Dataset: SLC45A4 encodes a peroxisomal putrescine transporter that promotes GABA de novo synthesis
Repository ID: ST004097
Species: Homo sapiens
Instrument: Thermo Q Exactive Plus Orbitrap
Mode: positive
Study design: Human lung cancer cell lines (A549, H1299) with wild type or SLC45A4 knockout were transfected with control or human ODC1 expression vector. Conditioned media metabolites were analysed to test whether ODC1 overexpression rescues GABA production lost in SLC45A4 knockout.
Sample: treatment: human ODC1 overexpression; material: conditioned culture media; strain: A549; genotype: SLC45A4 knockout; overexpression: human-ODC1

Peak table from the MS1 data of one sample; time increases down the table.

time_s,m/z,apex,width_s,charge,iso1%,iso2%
354,206.129,6.4e4,19,-,-,-
354,375.030,6.0e4,4,-,-,-
354,240.180,5.9e4,61,-,-,-
354,240.028,5.8e4,49,-,-,-
354,186.113,5.3e4,1,-,-,-
354,182.139,5.0e4,6,-,-,-
354,180.095,4.2e4,24,-,-,-
354,791.212,4.2e4,1,-,-,-
354,237.144,4.2e4,3,-,-,-
354,281.056,1.9e5,6,-,-,-
354,265.177,1.5e5,40,-,-,-
354,270.148,6.0e4,6,-,-,-
354,209.138,5.9e4,11,-,-,-
354,754.257,5.6e4,4,-,-,-
354,518.161,5.4e4,4,-,-,-
354,200.128,6.1e4,18,-,-,-
354,99.092,5.6e4,5,-,-,-
354,134.170,5.4e4,25,-,-,-
354,119.086,4.7e4,4,-,-,-
354,204.220,4.1e4,4,-,-,-
354,84.081,2.0e5,45,-,-,-
354,147.171,5.3e4,12,-,-,-
354,354.264,5.0e4,15,-,-,-
354,272.170,4.7e4,4,-,-,-
354,138.066,4.3e4,4,-,-,-
355,462.117,1.9e5,6,-,-,-
355,753.255,1.9e5,5,-,-,-
355,715.303,1.4e5,5,1,38,-
355,102.055,1.4e5,54,-,-,-
355,160.181,1.2e5,26,-,-,-
355,738.288,1.1e5,4,-,-,-
355,775.240,9.9e4,5,-,-,-
355,150.190,8.3e4,26,-,-,-
355,89.116,8.0e4,46,-,-,-
355,149.081,6.4e4,150,-,-,-
355,584.356,5.6e4,3,-,-,-
355,159.113,4.7e4,45,-,-,-
355,244.190,4.7e4,13,-,-,-
355,592.389,3.9e4,2,-,-,-
355,135.176,1.6e5,29,-,-,-
355,237.091,1.1e5,6,-,-,-
355,284.163,1.0e5,5,-,-,-
355,420.279,1.0e5,11,-,-,-
355,206.078,9.3e4,49,-,-,-
355,75.100,8.4e4,43,-,-,-
355,348.111,7.4e4,7,-,-,-
355,222.113,5.9e4,15,-,-,-
355,256.133,5.8e4,3,-,-,-
355,174.112,5.5e4,11,-,-,-
355,797.221,4.8e4,3,-,-,-
355,385.090,4.8e4,2,-,-,-
355,150.112,4.6e4,2,-,-,-
355,113.035,4.5e4,4,-,-,-
355,367.175,4.3e4,5,-,-,-
355,521.169,1.4e5,7,-,-,-
355,496.178,8.9e4,2,-,-,-
355,253.128,6.5e4,13,-,-,-
355,384.263,6.4e4,4,-,-,-
355,177.143,6.4e4,44,-,-,-
355,548.364,6.3e4,14,-,-,-
355,221.078,4.7e4,8,-,-,-
355,538.118,4.7e4,2,-,-,-
355,145.097,4.3e4,16,-,-,-
355,430.265,4.2e4,4,-,-,-
356,572.935,2.0e5,19,1,33,-
356,224.128,1.2e5,50,-,-,-
356,382.139,1.0e5,5,-,-,-
356,350.149,1.0e5,5,-,-,-
356,759.266,8.2e4,5,-,-,-
356,325.197,6.2e4,15,-,-,-
356,296.170,5.7e4,20,-,-,-
356,474.291,5.5e4,7,-,-,-
356,739.282,5.4e4,4,-,-,-
356,192.123,5.2e4,12,-,-,-
356,155.118,4.6e4,12,-,-,-
356,267.144,4.6e4,1,-,-,-
356,146.081,4.6e4,10,-,-,-
356,145.134,4.1e4,10,-,-,-
356,262.086,1.2e5,2,-,-,-
356,392.171,9.0e4,6,-,-,-
356,327.133,8.2e4,4,-,-,-
356,90.055,7.4e4,14,-,-,-
356,504.337,5.6e4,15,-,-,-
356,238.165,5.3e4,12,-,-,-
356,245.234,5.2e4,24,-,-,-
356,380.254,4.5e4,12,-,-,-
356,249.575,4.3e4,2,-,-,-
356,268.175,4.2e4,9,-,-,-
356,336.052,9.5e4,8,-,-,-
356,130.142,8.0e4,26,-,-,-
356,606.369,5.3e4,6,-,-,-
357,303.118,1.0e5,6,-,-,-
357,275.047,1.0e5,6,-,-,-
357,295.025,9.3e4,10,-,-,-
357,396.166,7.6e4,8,-,-,-
357,143.118,6.8e4,128,-,-,-
357,124.076,6.5e4,10,-,-,-
357,118.150,6.0e4,28,-,-,-
357,460.311,6.0e4,3,-,-,-
357,141.066,5.3e4,50,-,-,-
357,207.159,5.2e4,2,-,-,-
357,304.284,4.6e4,14,-,-,-
357,304.110,4.2e4,3,-,-,-
357,197.128,4.1e4,3,-,-,-
357,263.092,1.8e5,6,-,-,-
357,552.910,1.6e5,15,-,-,-
357,358.207,9.7e4,14,-,-,-
357,162.112,8.0e4,11,-,-,-
357,402.233,6.5e4,13,-,-,-
357,142.134,5.9e4,31,-,-,-
357,520.333,5.9e4,14,-,-,-
357,188.128,5.6e4,18,-,-,-
357,538.881,5.2e4,7,-,-,-
357,121.040,5.1e4,45,-,-,-
357,256.014,5.1e4,3,-,-,-
357,223.154,5.1e4,10,-,-,-
357,310.222,4.8e4,4,-,-,-
357,210.097,4.4e4,10,-,-,-
357,166.098,3.8e4,4,-,-,-
357,176.997,1.5e5,46,-,-,-
357,258.065,1.3e5,5,-,-,-
357,198.097,1.1e5,13,-,-,-
357,345.231,6.7e4,10,-,-,-
357,416.249,6.5e4,17,-,-,-
357,259.072,6.5e4,4,-,-,-
357,588.958,5.9e4,20,-,-,-
357,162.076,5.7e4,11,-,-,-
357,148.172,5.7e4,27,-,-,-
357,224.149,5.7e4,17,-,-,-
357,183.051,5.2e4,10,-,-,-
357,182.102,5.2e4,10,-,-,-
357,441.151,4.8e4,4,-,-,-
357,230.140,4.4e4,2,-,-,-
357,181.015,4.2e4,7,-,-,-
357,128.071,4.2e4,4,-,-,-
357,416.285,4.2e4,7,-,-,-
358,113.108,1.1e5,57,-,-,-
358,181.139,6.4e4,14,-,-,-
358,133.152,4.3e4,4,-,-,-
358,227.089,4.1e4,8,-,-,-
358,314.181,1.4e5,14,-,-,-
358,578.905,1.2e5,14,-,-,-
358,339.060,7.2e4,12,-,-,-
358,78.119,7.0e4,26,-,-,-
358,158.096,6.0e4,22,-,-,-
358,146.118,5.9e4,48,-,-,-
358,182.139,5.4e4,6,-,-,-
358,351.212,4.6e4,13,-,-,-
358,361.013,4.5e4,5,-,-,-
358,194.154,4.4e4,8,-,-,-
358,228.196,4.1e4,7,-,-,-
358,214.988,1.3e5,48,-,-,-
358,230.079,1.1e5,14,-,-,-
358,158.165,1.0e5,28,-,-,-
358,226.129,9.7e4,15,-,-,-
358,205.068,5.5e4,5,-,-,-
358,562.343,5.4e4,8,-,-,-
358,457.116,5.4e4,3,-,-,-
358,282.191,5.3e4,14,-,-,-
358,113.054,4.0e4,3,-,-,-
358,155.081,3.9e4,3,-,-,-
359,459.102,7.1e4,8,-,-,-
359,158.067,5.5e4,8,-,-,-
359,123.100,4.1e4,4,-,-,-
359,244.079,4.0e4,5,-,-,-
359,143.056,7.2e4,13,-,-,-
359,204.052,5.7e4,10,-,-,-
359,202.144,5.4e4,12,-,-,-
359,180.095,4.8e4,10,-,-,-
359,263.061,1.6e5,11,-,-,-
359,221.140,1.4e5,17,-,-,-
359,144.040,1.4e5,11,-,-,-
359,298.186,7.9e4,20,-,-,-
359,178.107,5.8e4,212,-,-,-
359,460.312,5.3e4,5,-,-,-
359,121.065,5.2e4,6,-,-,-
359,206.067,4.5e4,8,-,-,-
359,419.315,4.4e4,6,-,-,-
359,117.066,3.9e4,3,-,-,-
360,226.180,9.9e4,14,-,-,-
360,116.107,7.8e4,20,-,-,-
360,123.085,6.1e4,11,-,-,-
360,203.068,5.6e4,7,-,-,-
360,205.143,4.3e4,5,-,-,-
360,282.118,4.1e4,7,-,-,-
360,180.087,8.3e4,12,-,-,-
360,124.097,4.5e4,9,-,-,-
360,240.152,4.4e4,7,-,-,-
360,406.280,3.9e4,3,-,-,-
360,141.041,1.2e5,11,-,-,-
360,320.065,1.1e5,13,-,-,-
360,196.023,5.5e4,8,-,-,-
360,134.118,4.6e4,8,-,-,-
360,272.170,4.6e4,6,-,-,-
361,209.102,1.4e5,14,-,-,-
361,156.040,7.2e4,10,-,-,-
361,173.129,6.0e4,54,-,-,-
361,385.090,5.1e4,7,-,-,-
361,294.206,4.5e4,10,-,-,-
361,184.133,4.1e4,3,-,-,-
361,115.076,3.9e4,4,-,-,-
361,161.165,3.8e4,6,-,-,-
361,168.102,4.5e4,10,-,-,-
361,117.091,4.4e4,5,-,-,-
361,133.086,1.5e5,250,-,-,-
361,187.058,8.8e4,9,-,-,-
361,113.046,6.0e4,14,-,-,-
361,518.317,5.4e4,3,-,-,-
361,327.141,4.6e4,3,-,-,-
361,120.056,4.4e4,5,-,-,-
361,267.180,3.9e4,5,-,-,-
362,178.881,6.6e4,8,-,-,-
362,130.061,5.6e4,11,-,-,-
362,242.053,4.4e4,3,-,-,-
362,264.061,4.0e4,6,-,-,-
362,146.093,3.9e4,2,-,-,-
362,310.222,4.3e4,5,-,-,-
362,180.049,9.8e4,6,-,-,-
362,253.044,9.7e4,7,-,-,-
362,220.044,8.2e4,6,-,-,-
362,197.968,7.8e4,10,-,-,-
362,249.049,6.4e4,5,-,-,-
362,140.057,5.6e4,9,-,-,-
362,207.159,4.5e4,5,-,-,-
362,267.144,4.4e4,6,-,-,-
363,239.127,1.4e5,5,-,-,-
363,111.017,1.1e5,7,-,-,-
363,361.042,4.3e4,3,-,-,-
363,205.033,8.7e4,7,-,-,-
363,178.022,6.3e4,7,-,-,-
363,182.978,9.4e4,3,-,-,-
363,203.934,7.9e4,4,-,-,-
363,254.005,7.1e4,4,-,-,-
363,234.170,6.9e4,17,-,-,-
363,301.021,5.0e4,6,-,-,-
363,422.988,3.8e4,2,-,-,-
364,230.989,4.3e4,3,-,-,-
364,231.084,1.7e5,7,-,-,-
364,78.956,6.1e4,6,-,-,-
364,323.062,4.8e4,2,-,-,-
365,275.110,1.5e5,4,-,-,-
365,319.136,1.0e5,3,-,-,-
365,133.152,4.2e4,3,-,-,-
365,239.947,7.8e4,3,-,-,-
365,363.162,5.6e4,2,-,-,-
365,286.942,5.5e4,2,-,-,-
365,619.881,1.4e5,4,-,-,-
365,206.027,1.3e5,4,-,-,-
365,340.882,1.1e5,2,-,-,-
365,402.883,1.1e5,3,-,-,-
365,526.883,9.6e4,3,-,-,-
365,157.170,8.3e4,49,-,-,-
365,520.333,6.2e4,4,-,-,-
365,204.220,4.1e4,4,-,-,-
366,212.936,1.1e5,3,-,-,-
366,358.918,1.1e5,2,-,-,-
366,464.883,8.6e4,2,-,-,-
366,486.864,7.6e4,1,-,-,-
366,243.120,6.6e4,3,-,-,-
366,224.881,6.6e4,3,-,-,-
366,82.053,5.5e4,39,-,-,-
366,244.910,4.5e4,2,-,-,-
366,302.974,1.3e5,4,-,-,-
366,242.962,1.3e5,3,-,-,-
366,524.904,1.3e5,3,-,-,-
366,252.928,1.1e5,3,-,-,-
366,241.973,9.9e4,3,-,-,-
366,422.884,9.8e4,3,-,-,-
366,157.083,9.2e4,9,-,-,-
366,273.094,8.9e4,4,-,-,-
366,548.865,8.1e4,2,-,-,-
366,301.141,7.6e4,2,-,-,-
366,484.885,6.9e4,1,-,-,-
366,215.978,5.7e4,3,-,-,-
366,211.960,5.7e4,1,-,-,-
366,323.929,5.3e4,2,-,-,-
366,155.964,1.9e5,5,-,-,-
366,156.088,1.7e5,15,-,-,-
366,316.934,8.5e4,2,-,-,-
366,323.003,7.4e4,3,-,-,-
366,205.143,5.6e4,3,-,-,-
367,522.925,1.6e5,2,-,-,-
367,462.904,1.6e5,3,-,-,-
367,399.177,1.6e5,2,-,-,-
367,241.116,1.4e5,3,-,-,-
367,419.970,1.3e5,4,-,-,-
367,544.906,1.2e5,3,-,-,-
367,177.038,1.2e5,4,-,-,-
367,229.962,9.2e4,4,-,-,-
367,201.110,8.8e4,3,-,-,-
367,129.052,8.3e4,2,-,-,-
367,289.162,7.7e4,3,-,-,-
367,345.988,7.7e4,2,-,-,-
367,262.113,6.9e4,3,-,-,-
367,156.042,1.9e5,2,-,-,-
367,337.967,1.6e5,18,-,-,-
367,482.906,1.3e5,2,-,-,-
367,356.913,1.2e5,3,-,-,-
367,628.888,1.2e5,2,-,-,-
367,308.933,1.2e5,3,-,-,-
367,259.115,1.1e5,3,-,-,-
367,191.115,1.1e5,4,-,-,-
367,546.885,9.7e4,3,-,-,-
367,286.126,8.2e4,4,-,-,-
367,710.891,8.1e4,2,-,-,-
367,229.068,6.9e4,3,-,-,-
367,187.094,5.2e4,2,-,-,-
367,646.911,2.0e5,12,-,-,-
367,269.142,2.0e5,2,-,-,-
367,379.991,2.0e5,11,-,-,-
367,393.209,2.0e5,13,-,-,-
367,626.909,1.8e5,4,-,-,-
367,285.056,1.7e5,8,-,-,-
367,189.073,1.4e5,6,-,-,-
367,492.908,1.4e5,3,-,-,-
367,365.073,1.4e5,6,-,-,-
367,400.903,1.3e5,4,-,-,-
367,389.230,1.2e5,3,-,-,-
367,520.920,9.8e4,2,-,-,-
367,504.888,9.6e4,2,-,-,-
367,205.069,8.6e4,2,-,-,-
368,289.126,2.0e5,19,-,-,-
368,656.913,2.0e5,8,-,-,-
368,438.942,1.3e5,4,-,-,-
368,385.210,1.2e5,3,-,-,-
368,285.142,9.7e4,3,-,-,-
368,377.214,7.9e4,3,-,-,-
368,233.099,1.5e5,5,-,-,-
368,708.912,1.4e5,3,-,-,-
368,832.898,1.2e5,2,-,-,-
368,304.074,1.1e5,2,-,-,-
368,295.934,8.4e4,4,-,-,-
368,446.956,8.1e4,3,-,-,-
368,252.953,6.5e4,2,-,-,-
368,130.958,2.1e5,16,-,-,-
368,80.948,1.7e5,15,-,-,-
368,541.951,1.7e5,11,-,-,-
368,222.071,1.6e5,8,-,-,-
368,286.970,7.1e4,3,-,-,-
369,789.947,1.8e5,6,-,-,-
369,448.978,1.8e5,10,-,-,-
369,518.989,1.4e5,7,-,-,-
369,748.949,2.1e5,3,-,-,-
369,498.989,2.1e5,7,-,-,-
369,569.969,1.8e5,2,-,-,-
369,469.448,1.7e5,3,-,-,-
369,704.980,1.6e5,8,-,-,-
369,742.966,1.4e5,2,-,-,-
369,586.890,1.4e5,4,-,-,-
369,351.207,1.3e5,3,-,-,-
369,438.916,1.2e5,5,-,-,-
369,772.939,1.1e5,3,-,-,-
369,440.948,1.1e5,4,-,-,-
369,580.993,1.1e5,2,-,-,-
369,780.419,9.4e4,4,-,-,-
369,128.907,8.2e4,5,-,-,-
369,461.995,2.0e5,7,-,-,-
369,215.986,1.9e5,18,-,-,-
369,810.917,1.8e5,9,-,-,-
369,354.009,1.7e5,9,-,-,-
369,870.938,1.7e5,10,-,-,-
369,543.998,1.5e5,9,-,-,-
369,696.467,1.3e5,4,-,-,-
369,437.235,1.2e5,10,-,-,-
369,326.957,1.1e5,9,-,-,-
369,408.960,8.2e4,7,-,-,-
369,474.000,8.1e4,2,-,-,-
370,984.923,2.0e5,2,-,-,-
370,826.479,1.7e5,6,-,-,-
370,739.905,1.4e5,10,-,-,-
370,518.013,1.4e5,5,-,-,-
370,520.482,1.3e5,6,-,-,-
370,530.981,1.3e5,2,-,-,-
370,338.108,1.2e5,6,-,-,-
370,104.009,1.0e5,2,-,-,-
370,229.025,8.9e4,4,-,-,-
370,879.463,2.0e5,4,-,-,-
370,911.006,2.0e5,5,-,-,-
370,271.981,1.5e5,5,-,-,-
370,353.976,1.4e5,9,-,-,-
370,802.017,1.3e5,3,-,-,-
370,556.009,1.3e5,2,-,-,-
370,745.613,1.1e5,9,-,-,-
370,350.792,1.7e5,8,-,-,-
370,645.936,1.4e5,3,-,-,-
370,322.970,1.1e5,5,-,-,-
370,287.146,9.6e4,6,-,-,-
370,366.996,9.1e4,3,-,-,-
371,768.437,1.8e5,8,-,-,-
371,465.207,1.8e5,16,-,-,-
371,135.003,1.8e5,15,-,-,-
371,854.999,1.6e5,4,-,-,-
371,850.441,1.6e5,5,-,-,-
371,528.479,1.6e5,7,-,-,-
371,809.440,1.5e5,7,-,-,-
371,955.903,1.2e5,2,-,-,-
371,821.910,1.0e5,3,-,-,-
371,727.437,1.5e5,9,-,-,-
371,845.024,1.3e5,5,-,-,-
371,262.135,1.0e5,6,-,-,-
